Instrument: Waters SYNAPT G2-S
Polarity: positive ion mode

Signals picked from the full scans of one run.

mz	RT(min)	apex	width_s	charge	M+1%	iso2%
794.261	3.58	2.6e3	10	-	-	-
325.211	3.58	2.0e3	12	-	-	-
446.284	3.58	1.9e3	8	-	-	-
304.226	3.58	1.9e3	11	-	-	-
349.181	3.58	1.8e3	11	-	-	-
943.300	3.58	1.7e3	8	-	-	-
359.370	3.58	1.6e3	19	-	-	-
269.265	3.58	1.6e3	10	-	-	-
462.154	3.58	1.4e3	7	-	-	-
338.340	3.58	1.4e3	41	-	-	-
523.297	3.58	1.1e3	10	-	-	-
224.128	3.58	1.0e3	30	-	-	-
176.961	3.58	1.0e3	6	-	-	-
349.328	3.58	9.5e2	11	-	-	-
227.201	3.58	7.8e2	5	-	-	-
186.087	3.60	6.4e3	5	-	-	-
332.883	3.60	6.3e3	4	-	-	-
172.072	3.60	6.3e3	4	-	-	-
288.252	3.60	5.3e3	4	-	-	-
258.278	3.60	5.1e3	81	-	-	-
438.840	3.60	4.9e3	5	-	-	-
738.233	3.60	4.9e3	30	1	39	-
182.987	3.60	4.7e3	5	-	-	-
1059.277	3.60	4.5e3	6	-	-	-
158.951	3.60	4.3e3	13	-	-	-
343.294	3.60	4.3e3	14	-	-	-
324.107	3.60	3.5e3	5	-	-	-
617.145	3.60	3.2e3	11	1	59	-
300.288	3.60	3.2e3	47	-	-	-
256.927	3.60	3.0e3	6	-	-	-
296.294	3.60	3.0e3	14	-	-	-
228.978	3.60	2.9e3	9	-	-	-
106.086	3.60	2.8e3	5	-	-	-
324.252	3.60	2.7e3	29	-	-	-
270.242	3.60	2.7e3	4	-	-	-
192.888	3.60	2.6e3	7	-	-	-
473.317	3.60	2.4e3	7	-	-	-
194.886	3.60	2.4e3	6	-	-	-
238.917	3.60	2.3e3	5	-	-	-
414.158	3.60	2.3e3	4	-	-	-
378.145	3.60	2.2e3	5	-	-	-
306.242	3.60	2.2e3	6	-	-	-
321.252	3.60	2.1e3	20	-	-	-
371.225	3.60	1.9e3	51	-	-	-
322.236	3.60	1.8e3	8	-	-	-
236.163	3.60	1.7e3	12	-	-	-
399.356	3.60	1.6e3	12	-	-	-
226.216	3.60	1.6e3	7	-	-	-
312.252	3.60	1.6e3	11	-	-	-
103.956	3.60	1.5e3	7	-	-	-
272.863	3.60	1.4e3	5	-	-	-
393.208	3.60	1.3e3	5	-	-	-
233.914	3.60	1.1e3	5	-	-	-
372.339	3.60	1.1e3	14	-	-	-
212.201	3.60	1.1e3	7	-	-	-
298.883	3.60	1.1e3	5	-	-	-
178.113	3.60	1.0e3	5	-	-	-
139.050	3.60	1.0e3	15	-	-	-
860.652	3.60	8.0e2	9	-	-	-
150.112	3.61	5.1e3	56	-	-	-
307.226	3.61	4.9e3	8	-	-	-
136.931	3.61	4.3e3	28	-	-	-
371.325	3.61	3.3e3	16	-	-	-
305.155	3.61	2.7e3	10	-	-	-
253.008	3.61	2.0e3	10	-	-	-
677.203	3.61	2.0e3	10	-	-	-
543.128	3.61	1.6e3	7	-	-	-
476.304	3.61	1.6e3	40	-	-	-
345.271	3.61	1.6e3	9	-	-	-
735.511	3.61	1.5e3	6	-	-	-
804.484	3.61	1.4e3	27	-	-	-
489.309	3.61	1.2e3	10	-	-	-
784.487	3.61	9.6e2	9	-	-	-
269.302	3.61	8.1e2	7	-	-	-
322.309	3.61	7.9e2	11	-	-	-
358.366	3.63	6.3e3	33	-	-	-
748.214	3.63	2.1e3	10	1	48	-
807.238	3.63	1.9e3	21	-	-	-
1190.344	3.63	1.4e3	13	-	-	-
992.735	3.63	1.4e3	25	-	-	-
246.220	3.63	1.3e3	17	-	-	-
789.245	3.63	1.1e3	11	-	-	-
447.290	3.63	1.1e3	6	-	-	-
831.217	3.63	1.1e3	12	-	-	-
273.261	3.63	1.0e3	20	-	-	-
944.304	3.63	1.0e3	8	-	-	-
755.235	3.65	1.3e3	7	-	-	-
210.124	3.65	1.1e3	8	-	-	-
1118.330	3.67	6.6e3	40	-	-	-
194.117	3.67	2.1e3	58	-	-	-
177.118	3.67	1.4e3	33	-	-	-
892.535	3.67	1.4e3	23	-	-	-
428.033	3.68	2.4e3	6	-	-	-
174.896	3.70	1.2e3	10	-	-	-
214.252	3.70	1.1e3	7	-	-	-
564.355	3.72	1.5e3	39	-	-	-
432.276	3.72	1.3e3	15	-	-	-
180.904	3.75	1.4e3	11	-	-	-
280.095	3.76	2.7e3	43	-	-	-
1098.247	3.80	4.5e3	7	-	-	-
536.161	3.80	1.8e3	56	-	-	-
721.496	3.83	2.3e3	21	-	-	-
1059.256	3.83	1.9e3	13	-	-	-
806.235	3.85	1.5e3	7	-	-	-
822.319	3.87	1.7e3	9	-	-	-
705.178	3.88	3.3e3	4	-	-	-
125.000	3.90	4.6e3	5	-	-	-
453.207	3.90	1.6e3	11	-	-	-
196.877	3.95	3.2e3	50	-	-	-
240.251	4.00	6.5e3	6	-	-	-
1097.230	4.00	3.2e3	7	-	-	-
346.308	4.02	3.4e3	83	-	-	-
369.247	4.10	3.2e3	5	-	-	-
277.103	4.12	2.6e3	41	-	-	-
268.279	4.15	2.8e3	12	-	-	-
240.250	4.17	6.2e3	12	-	-	-
116.070	4.17	5.8e3	6	-	-	-
212.851	4.19	3.8e3	50	-	-	-
118.086	4.27	6.7e3	58	-	-	-
409.279	4.27	3.5e3	26	-	-	-
457.268	4.27	2.7e3	43	-	-	-
314.169	4.52	4.0e3	11	-	-	-
684.196	4.64	2.1e3	5	-	-	-
362.367	4.68	2.9e3	14	-	-	-
368.422	4.68	2.6e3	15	-	-	-
715.154	4.69	3.1e3	5	-	-	-
212.237	4.71	2.7e3	12	-	-	-
164.128	4.73	6.0e3	18	-	-	-
402.355	4.73	3.6e3	39	-	-	-
430.386	4.73	3.3e3	25	-	-	-
409.181	4.73	1.9e3	14	-	-	-
296.065	4.89	2.1e3	14	-	-	-
428.371	4.91	2.7e3	90	-	-	-
196.877	4.95	4.4e3	13	-	-	-
371.225	4.95	1.7e3	7	-	-	-
381.077	4.95	1.4e3	7	-	-	-
277.104	4.98	2.3e3	9	-	-	-
121.040	4.98	2.3e3	7	-	-	-
429.238	5.03	2.0e3	5	-	-	-
754.237	5.03	1.7e3	20	-	-	-
268.262	5.05	3.0e3	28	-	-	-
712.212	5.16	2.2e3	6	-	-	-
457.267	5.18	1.9e3	17	-	-	-
277.104	5.21	1.8e3	20	-	-	-
371.225	5.21	1.6e3	24	-	-	-
409.181	5.23	2.2e3	53	-	-	-
261.130	5.25	1.7e3	8	-	-	-
457.269	5.28	2.0e3	34	-	-	-
130.159	5.30	6.0e3	3	-	-	-
156.041	5.30	5.8e3	11	-	-	-
429.237	5.37	1.6e3	11	-	-	-
734.136	5.40	2.7e3	36	-	-	-
306.306	5.48	3.6e3	160	-	-	-
754.228	5.48	1.8e3	6	-	-	-
348.324	5.50	3.4e3	172	-	-	-
694.180	5.62	6.6e3	5	-	-	-
429.236	5.64	1.6e3	5	-	-	-
305.156	5.67	1.5e3	12	-	-	-
121.040	5.71	2.6e3	20	-	-	-
268.263	5.71	1.9e3	21	-	-	-
130.158	5.74	5.7e3	14	-	-	-
371.225	5.74	1.6e3	10	-	-	-
453.206	5.85	1.8e3	11	-	-	-
176.875	5.89	5.6e3	6	-	-	-
296.065	5.89	2.4e3	239	-	-	-
734.135	5.89	1.8e3	22	-	-	-
457.268	5.91	1.8e3	32	-	-	-
240.232	5.99	4.4e3	9	-	-	-
564.355	6.12	1.2e3	15	-	-	-
240.247	6.17	4.4e3	51	-	-	-
429.236	6.17	1.7e3	51	-	-	-
261.130	6.29	1.9e3	222	-	-	-
437.313	6.33	4.6e3	5	-	-	-
305.156	6.33	1.6e3	51	-	-	-
410.283	6.35	1.5e3	11	-	-	-
320.293	6.35	1.2e3	23	-	-	-
231.252	6.36	4.7e3	4	-	-	-
194.117	6.36	1.3e3	8	-	-	-
310.213	6.36	1.1e3	14	-	-	-
240.268	6.38	2.3e3	11	-	-	-
734.133	6.40	4.0e3	6	-	-	-
628.378	6.44	1.1e3	11	-	-	-
457.267	6.46	1.8e3	24	-	-	-
497.234	6.46	1.5e3	138	-	-	-
318.279	6.53	1.1e3	33	-	-	-
283.174	6.58	1.5e3	106	-	-	-
672.403	6.58	1.4e3	18	-	-	-
149.025	6.58	1.2e3	9	-	-	-
132.102	6.60	3.6e3	6	-	-	-
606.367	6.63	1.2e3	16	-	-	-
650.394	6.68	1.5e3	5	-	-	-
158.952	6.70	6.5e3	5	-	-	-
541.258	6.73	9.6e2	13	-	-	-
121.040	6.75	4.9e3	6	-	-	-
520.329	6.75	1.5e3	48	-	-	-
381.077	6.75	1.3e3	7	-	-	-
321.130	6.78	3.0e3	321	-	-	-
409.181	6.78	2.2e3	143	-	-	-
272.258	6.80	6.0e3	29	-	-	-
231.251	6.80	1.4e3	15	-	-	-
